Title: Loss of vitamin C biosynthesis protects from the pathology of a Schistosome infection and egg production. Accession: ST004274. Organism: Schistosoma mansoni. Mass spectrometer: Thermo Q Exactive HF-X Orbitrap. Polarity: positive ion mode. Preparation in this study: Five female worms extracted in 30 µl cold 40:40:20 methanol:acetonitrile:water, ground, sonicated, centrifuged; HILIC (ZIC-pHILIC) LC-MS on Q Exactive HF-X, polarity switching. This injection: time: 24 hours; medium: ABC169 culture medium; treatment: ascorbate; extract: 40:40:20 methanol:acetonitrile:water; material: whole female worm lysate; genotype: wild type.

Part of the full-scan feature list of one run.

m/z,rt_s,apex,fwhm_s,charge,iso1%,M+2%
775.601,182,1.7e5,16,-,-,-
160.133,182,1.3e5,23,-,-,-
124.087,183,1.6e6,13,-,-,-
74.060,183,9.7e5,27,-,-,-
220.117,183,3.4e5,33,-,-,-
774.599,183,2.1e5,26,-,-,-
98.071,183,1.6e5,7,-,-,-
663.452,183,1.5e5,15,-,-,-
149.023,184,2.9e5,10,-,-,-
830.566,184,2.2e5,22,-,-,-
805.552,184,2.2e5,13,-,-,-
115.086,184,1.6e5,14,-,-,-
750.542,184,1.2e5,17,-,-,-
118.077,185,9.1e5,42,-,-,-
118.122,185,7.6e5,17,-,-,-
165.113,185,1.7e5,22,-,-,-
203.139,185,1.7e5,19,-,-,-
766.539,185,1.4e5,10,-,-,-
72.081,185,1.4e5,16,-,-,-
158.154,185,1.3e5,13,-,-,-
118.094,186,1.1e6,10,-,-,-
784.581,186,7.3e5,17,-,-,-
118.075,186,6.8e5,5,-,-,-
637.303,186,3.8e5,20,-,-,-
111.055,186,2.5e5,40,-,-,-
899.646,186,2.5e5,19,-,-,-
215.256,186,2.3e5,22,-,-,-
927.676,186,1.2e5,8,-,-,-
769.555,186,1.1e5,13,-,-,-
118.078,187,9.9e5,7,-,-,-
858.599,187,2.5e5,14,-,-,-
221.034,187,1.1e5,16,-,-,-
81.045,189,1.9e5,20,-,-,-
804.550,190,3.3e5,32,-,-,-
833.585,190,2.6e5,38,-,-,-
77.843,190,9.0e4,6,-,-,-
768.588,191,1.4e5,15,-,-,-
773.623,192,1.6e5,10,-,-,-
599.270,192,1.1e5,11,-,-,-
250.050,193,4.2e5,22,-,-,-
157.045,193,1.7e5,7,-,-,-
792.552,193,1.6e5,15,-,-,-
118.134,194,3.5e5,36,-,-,-
187.224,194,3.3e5,17,-,-,-
344.160,194,3.1e5,17,-,-,-
118.038,194,2.5e5,7,-,-,-
724.525,194,2.4e5,19,-,-,-
361.273,194,1.9e5,31,-,-,-
380.330,194,1.7e5,8,-,-,-
212.102,195,2.8e5,19,-,-,-
116.107,195,2.0e5,34,-,-,-
288.272,195,1.9e5,6,-,-,-
284.294,195,1.9e5,17,-,-,-
781.554,195,1.7e5,33,-,-,-
355.062,197,7.1e5,16,-,-,-
367.320,197,1.2e5,11,-,-,-
104.107,198,2.0e6,8,-,-,-
302.304,198,9.0e5,14,1,19,-
213.098,198,7.5e5,34,-,-,-
270.315,198,4.5e5,15,-,-,-
74.097,198,4.5e5,14,-,-,-
598.267,198,4.0e5,13,-,-,-
226.180,198,2.7e5,9,-,-,-
339.336,198,2.7e5,8,-,-,-
813.616,198,2.4e5,10,-,-,-
169.133,198,2.2e5,32,-,-,-
195.076,198,2.1e5,20,-,-,-
312.361,198,1.7e5,16,-,-,-
316.320,198,1.5e5,9,-,-,-
287.268,199,7.5e5,15,-,-,-
329.173,199,5.5e5,10,-,-,-
98.984,199,2.8e5,16,-,-,-
346.309,199,1.7e5,24,-,-,-
306.306,199,1.7e5,10,-,-,-
100.075,199,1.5e5,15,-,-,-
841.577,199,1.4e5,5,-,-,-
235.098,199,1.4e5,14,-,-,-
347.334,199,1.4e5,9,-,-,-
772.584,199,1.2e5,25,-,-,-
640.292,200,3.1e5,13,-,-,-
77.821,200,1.4e5,23,-,-,-
221.169,201,9.3e5,11,-,-,-
118.097,201,6.4e5,8,-,-,-
246.206,201,2.1e5,14,-,-,-
281.098,201,1.6e5,10,-,-,-
119.083,202,1.0e6,26,-,-,-
305.302,202,9.0e5,19,-,-,-
118.095,202,6.5e5,14,-,-,-
346.331,202,5.5e5,13,-,-,-
225.416,202,4.6e5,15,-,-,-
117.749,202,3.9e5,15,-,-,-
421.270,202,2.8e5,10,-,-,-
339.288,202,2.6e5,8,-,-,-
70.065,202,2.1e5,9,-,-,-
117.034,202,1.9e5,30,-,-,-
609.336,202,1.7e5,8,-,-,-
182.190,202,1.4e5,15,-,-,-
354.078,202,1.2e5,7,-,-,-
188.070,203,1.1e6,16,1,20,-
639.288,203,9.2e5,10,-,-,-
